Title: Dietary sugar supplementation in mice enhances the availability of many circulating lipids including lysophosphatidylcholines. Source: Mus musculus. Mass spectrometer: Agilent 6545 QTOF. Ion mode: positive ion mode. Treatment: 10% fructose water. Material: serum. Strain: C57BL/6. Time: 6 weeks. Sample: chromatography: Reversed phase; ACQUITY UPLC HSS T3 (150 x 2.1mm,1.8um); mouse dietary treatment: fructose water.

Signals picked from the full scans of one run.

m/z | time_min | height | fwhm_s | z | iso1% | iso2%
485.4 | 1.27 | 8.8e3 | 3 | 1 | 28 | 4
384.8 | 1.27 | 5.5e3 | 4 | 1 | 13 | -
385.3 | 1.27 | 2.8e3 | 3 | - | - | -
973.3 | 1.29 | 7.4e3 | 4 | 1 | 36 | 13
990.4 | 1.30 | 8.5e3 | 4 | 1 | 35 | 14
1149.3 | 1.31 | 5.3e3 | 4 | - | - | -
205.1 | 1.31 | 4.8e3 | 2 | - | - | -
163.1 | 1.31 | 2.6e3 | 2 | 1 | 21 | -
258.1 | 1.32 | 3.1e5 | 3 | 1 | 6 | 1
184.1 | 1.32 | 1.5e4 | 3 | 1 | 6 | -
166.1 | 1.32 | 4.1e3 | 3 | - | - | -
202.2 | 1.32 | 7.5e3 | 2 | 1 | 15 | -
159.1 | 1.32 | 3.9e3 | 3 | - | - | -
160.1 | 1.33 | 9.4e4 | 4 | 1 | 7 | -
192.2 | 1.33 | 8.6e3 | 2 | - | - | -
174.1 | 1.33 | 3.1e3 | 2 | 1 | 20 | 27
204.1 | 1.34 | 2.4e5 | 4 | 1 | 8 | 1
162.1 | 1.34 | 6.3e4 | 4 | 1 | 7 | -
248.1 | 1.34 | 3.8e3 | 3 | 1 | 17 | 9
218.1 | 1.35 | 2.3e3 | 3 | - | - | -
166.1 | 1.36 | 8.3e3 | 5 | 1 | 13 | 13
174.1 | 1.36 | 3.4e3 | 2 | 1 | 18 | 24
191.1 | 1.36 | 2.3e3 | 10 | - | - | -
319.1 | 1.37 | 4.6e3 | 4 | 1 | 11 | -
275.1 | 1.37 | 3.1e3 | 3 | 1 | 15 | -
608.4 | 1.37 | 3.1e3 | 3 | 1 | 32 | -
363.2 | 1.37 | 2.2e3 | 3 | 1 | 16 | -
481.3 | 1.37 | 3.2e3 | 2 | - | - | -
231.1 | 1.37 | 2.5e3 | 6 | 1 | 14 | 15
217.1 | 1.37 | 2.2e3 | 2 | - | - | -
280.1 | 1.38 | 2.6e4 | 2 | 1 | 8 | -
437.2 | 1.38 | 4.9e3 | 2 | - | - | -
221.0 | 1.38 | 4.7e3 | 2 | 1 | 14 | -
257.1 | 1.38 | 4.7e3 | 2 | 1 | 15 | -
247.1 | 1.38 | 2.3e3 | 4 | - | - | -
564.4 | 1.39 | 4.4e3 | 6 | 1 | 28 | 8
476.3 | 1.41 | 7.5e3 | 7 | 1 | 25 | 6
520.3 | 1.41 | 5.6e3 | 7 | 1 | 26 | -
569.3 | 1.41 | 2.3e3 | 4 | 1 | 32 | -
437.2 | 1.42 | 7.5e3 | 5 | 1 | 18 | 5
481.3 | 1.42 | 4.7e3 | 4 | 1 | 22 | -
525.3 | 1.42 | 3.4e3 | 5 | 1 | 25 | -
393.2 | 1.42 | 1.2e4 | 5 | 1 | 14 | 4
432.3 | 1.42 | 9.3e3 | 6 | 1 | 22 | 5
274.1 | 1.42 | 3.2e3 | 5 | - | - | -
235.2 | 1.42 | 2.4e3 | 2 | 1 | 20 | -
349.2 | 1.43 | 1.9e4 | 4 | 1 | 13 | -
305.2 | 1.44 | 3.0e4 | 3 | 1 | 11 | 3
388.3 | 1.44 | 1.0e4 | 6 | 1 | 21 | -
371.2 | 1.44 | 3.6e3 | 7 | 1 | 26 | -
384.8 | 1.44 | 2.6e3 | 3 | 1 | 21 | -
261.1 | 1.45 | 3.3e4 | 3 | 1 | 9 | 2
316.2 | 1.45 | 2.5e4 | 3 | 1 | 15 | 4
283.2 | 1.45 | 1.5e4 | 3 | 1 | 12 | 3
344.2 | 1.45 | 1.0e4 | 5 | 1 | 16 | 3
327.2 | 1.45 | 9.8e3 | 5 | 1 | 15 | 5
217.1 | 1.46 | 3.6e4 | 3 | 1 | 8 | 2
239.1 | 1.46 | 8.8e3 | 4 | 1 | 12 | -
173.1 | 1.46 | 8.4e3 | 3 | 1 | 10 | -
195.1 | 1.46 | 4.8e3 | 3 | - | - | -
365.2 | 1.46 | 2.9e3 | 3 | 1 | 15 | -
321.1 | 1.46 | 2.7e3 | 4 | 1 | 13 | -
190.1 | 1.46 | 2.4e3 | 3 | - | - | -
277.1 | 1.47 | 2.2e3 | 4 | 1 | 19 | -
599.4 | 1.53 | 3.5e4 | 3 | 1 | 29 | 6
300.2 | 1.53 | 4.1e3 | 4 | - | - | -
513.4 | 1.53 | 2.3e3 | 4 | 1 | 39 | -
215.1 | 1.55 | 3.0e3 | 3 | - | - | -
526.4 | 1.56 | 1.1e4 | 4 | 1 | 25 | -
526.9 | 1.56 | 5.7e3 | 4 | 1 | 12 | -
156.1 | 1.56 | 2.3e3 | 5 | 1 | 14 | -
441.8 | 1.56 | 9.1e3 | 4 | 1 | 17 | -
165.1 | 1.56 | 4.1e3 | 6 | - | - | -
882.6 | 1.56 | 3.8e3 | 4 | 1 | 53 | 13
442.3 | 1.57 | 5.0e3 | 4 | 1 | 9 | -
215.1 | 1.60 | 3.9e3 | 3 | - | - | -
430.2 | 1.61 | 8.5e3 | 7 | 1 | 22 | -
273.2 | 1.63 | 3.7e3 | 7 | - | - | -
257.1 | 1.64 | 2.3e3 | 7 | 1 | 12 | -
309.2 | 1.67 | 2.4e3 | 5 | - | - | -
226.2 | 1.71 | 1.2e4 | 2 | - | - | -
309.2 | 1.72 | 4.4e3 | 5 | 1 | 19 | -
331.2 | 1.72 | 3.8e3 | 6 | - | - | -
226.2 | 1.75 | 1.7e4 | 2 | 1 | 14 | 2
266.2 | 1.75 | 5.5e3 | 5 | - | - | -
198.2 | 1.75 | 4.0e3 | 5 | 1 | 19 | -
451.2 | 1.78 | 3.7e3 | 9 | - | - | -
449.1 | 1.79 | 2.3e3 | 7 | 1 | 22 | -
384.3 | 1.80 | 4.6e3 | 6 | 1 | 23 | -
389.3 | 1.80 | 2.8e3 | 4 | - | - | -
583.4 | 1.81 | 3.6e3 | 7 | 1 | 30 | -
367.3 | 1.81 | 3.4e3 | 7 | - | - | -
171.1 | 1.81 | 2.9e3 | 5 | 1 | 15 | -
583.9 | 1.83 | 2.5e3 | 7 | - | - | -
228.2 | 1.87 | 2.3e3 | 6 | - | - | -
713.4 | 1.89 | 2.6e3 | 5 | 1 | 32 | -
442.3 | 1.92 | 6.3e3 | 7 | 1 | 21 | -
489.3 | 1.94 | 5.3e3 | 3 | - | - | -
387.2 | 1.95 | 1.2e6 | 3 | 1 | 25 | 3
409.2 | 1.95 | 2.4e4 | 8 | 1 | 21 | 4
425.1 | 1.95 | 1.6e4 | 8 | 1 | 22 | -
460.3 | 1.95 | 6.7e3 | 4 | 1 | 30 | -
249.1 | 1.95 | 5.4e3 | 8 | - | - | -
404.2 | 1.96 | 2.2e5 | 7 | 1 | 19 | -
474.3 | 1.96 | 1.6e5 | 7 | 1 | 22 | 4
267.1 | 1.96 | 1.4e5 | 7 | 1 | 12 | -
790.4 | 1.96 | 3.9e4 | 6 | 1 | 44 | 11
431.2 | 1.96 | 2.9e4 | 9 | - | - | -
369.2 | 1.96 | 1.5e4 | 8 | - | - | -
265.1 | 1.96 | 2.5e3 | 8 | - | - | -
281.1 | 1.97 | 2.0e4 | 7 | 1 | 15 | 3
503.3 | 1.97 | 4.3e3 | 7 | 1 | 28 | -
263.1 | 1.97 | 3.1e3 | 7 | 1 | 21 | -
432.2 | 1.99 | 7.0e3 | 9 | - | - | -
406.2 | 1.99 | 5.7e3 | 7 | 1 | 15 | -
795.3 | 1.99 | 4.7e3 | 6 | 1 | 46 | -
488.3 | 2.00 | 2.0e4 | 9 | 1 | 28 | -
370.2 | 2.00 | 3.3e3 | 8 | 1 | 16 | -
269.1 | 2.00 | 2.3e3 | 8 | - | - | -
426.3 | 2.05 | 2.4e3 | 7 | - | - | -
500.4 | 2.05 | 4.0e3 | 8 | 1 | 31 | 11
159.0 | 2.11 | 3.7e3 | 248 | - | - | -
274.3 | 2.12 | 3.3e3 | 3 | 1 | 20 | -
274.3 | 2.15 | 2.5e3 | 3 | - | - | -
263.1 | 2.18 | 2.4e4 | 6 | 1 | 17 | 2
172.2 | 2.21 | 2.8e3 | 5 | 1 | 14 | -
558.4 | 2.24 | 2.7e3 | 9 | 1 | 36 | -
240.2 | 2.28 | 3.8e3 | 6 | - | - | -
343.3 | 2.29 | 6.4e3 | 6 | 1 | 21 | -
177.0 | 2.34 | 8.8e3 | 335 | - | - | -
226.3 | 2.39 | 3.5e3 | 8 | 1 | 15 | -
267.1 | 2.39 | 3.4e3 | 7 | 1 | 18 | -
409.2 | 2.39 | 2.2e3 | 8 | 1 | 22 | -
237.1 | 2.42 | 3.2e3 | 2 | - | - | -
488.3 | 2.45 | 4.0e3 | 7 | - | - | -
320.3 | 2.45 | 2.9e3 | 8 | - | - | -
474.3 | 2.46 | 6.5e3 | 7 | 1 | 30 | 6
387.2 | 2.47 | 1.2e4 | 7 | 1 | 20 | 3
379.2 | 2.47 | 2.3e3 | 6 | 1 | 24 | -
237.1 | 2.48 | 5.9e3 | 6 | 1 | 14 | -
304.3 | 2.62 | 4.4e3 | 8 | 1 | 24 | -
230.2 | 2.69 | 2.9e3 | 9 | - | - | -
288.3 | 2.74 | 4.1e3 | 7 | 1 | 20 | -
456.3 | 2.78 | 4.7e3 | 8 | - | - | -
369.2 | 2.78 | 6.4e3 | 7 | 1 | 23 | -
470.3 | 2.79 | 3.3e3 | 7 | 1 | 29 | -
219.2 | 2.80 | 3.7e3 | 6 | - | - | -
327.1 | 2.82 | 3.9e3 | 7 | 1 | 23 | -
280.2 | 2.83 | 4.4e3 | 6 | 1 | 19 | -
352.9 | 2.95 | 3.2e3 | 195 | - | - | -
542.3 | 3.07 | 2.2e4 | 7 | 1 | 30 | 5
643.6 | 3.10 | 2.3e3 | 8 | 1 | 58 | -
437.4 | 3.21 | 3.0e3 | 9 | - | - | -
468.3 | 3.28 | 4.9e3 | 7 | 1 | 26 | 6
518.3 | 3.29 | 9.3e3 | 7 | 1 | 25 | 6
199.0 | 3.34 | 4.6e3 | 511 | - | - | -
568.3 | 3.45 | 5.9e4 | 7 | 1 | 26 | 5
494.3 | 3.57 | 4.1e4 | 8 | 1 | 22 | 3
544.3 | 3.62 | 6.8e4 | 7 | 1 | 23 | 4
314.3 | 3.62 | 3.6e3 | 9 | 1 | 25 | -
568.3 | 3.63 | 3.4e5 | 9 | 1 | 30 | 4
521.3 | 3.72 | 2.1e4 | 7 | - | - | -
184.1 | 3.72 | 5.6e3 | 12 | - | - | -
520.3 | 3.75 | 9.9e4 | 7 | - | - | -
522.3 | 3.75 | 3.4e3 | 7 | - | - | -
572.4 | 3.75 | 3.3e3 | 9 | - | - | -
528.4 | 3.78 | 4.4e3 | 3 | - | - | -
528.4 | 3.82 | 4.4e3 | 3 | 1 | 32 | 9
616.2 | 3.83 | 2.5e4 | 11 | 1 | 35 | 7
526.3 | 3.83 | 3.8e3 | 8 | - | - | -
566.3 | 3.88 | 2.8e3 | 8 | 1 | 38 | -
544.3 | 3.89 | 6.0e5 | 8 | 1 | 28 | 4
484.4 | 3.89 | 6.6e3 | 9 | - | - | -
655.3 | 3.94 | 3.0e3 | 10 | 1 | 36 | -
520.3 | 3.97 | 5.5e5 | 3 | - | - | -
440.4 | 3.97 | 7.2e3 | 8 | - | - | -
520.3 | 4.02 | 8.1e5 | 6 | 1 | 26 | 3
542.3 | 4.02 | 5.0e3 | 6 | 1 | 30 | -
396.3 | 4.04 | 5.6e3 | 8 | 1 | 24 | -
502.3 | 4.09 | 3.0e3 | 7 | 1 | 30 | -
371.2 | 4.12 | 3.9e3 | 7 | 1 | 21 | -
335.3 | 4.13 | 2.9e3 | 8 | 1 | 20 | -
352.3 | 4.14 | 2.3e3 | 8 | 1 | 25 | -
570.4 | 4.17 | 4.7e3 | 8 | 1 | 30 | 7
546.4 | 4.29 | 5.8e3 | 8 | 1 | 31 | 8
369.1 | 4.40 | 2.5e3 | 8 | 1 | 30 | -
372.3 | 4.49 | 2.9e3 | 9 | 1 | 30 | -
496.3 | 4.51 | 1.1e5 | 7 | 1 | 21 | 3
184.1 | 4.52 | 5.8e3 | 8 | 1 | 7 | -
546.4 | 4.61 | 4.3e4 | 7 | 1 | 25 | 5
489.2 | 4.62 | 3.5e4 | 9 | 1 | 29 | -
507.3 | 4.62 | 2.6e3 | 9 | - | - | -
576.3 | 4.63 | 4.4e4 | 9 | 1 | 32 | 7
369.2 | 4.63 | 4.1e3 | 9 | 1 | 22 | -
590.3 | 4.64 | 7.8e3 | 9 | 1 | 38 | 10
249.1 | 4.64 | 3.9e3 | 9 | 1 | 19 | -
506.3 | 4.65 | 8.8e3 | 9 | - | - | -
655.3 | 4.66 | 3.0e3 | 10 | 1 | 36 | -
570.4 | 4.69 | 2.2e3 | 8 | 1 | 31 | -
634.5 | 4.70 | 2.3e3 | 10 | 1 | 41 | -
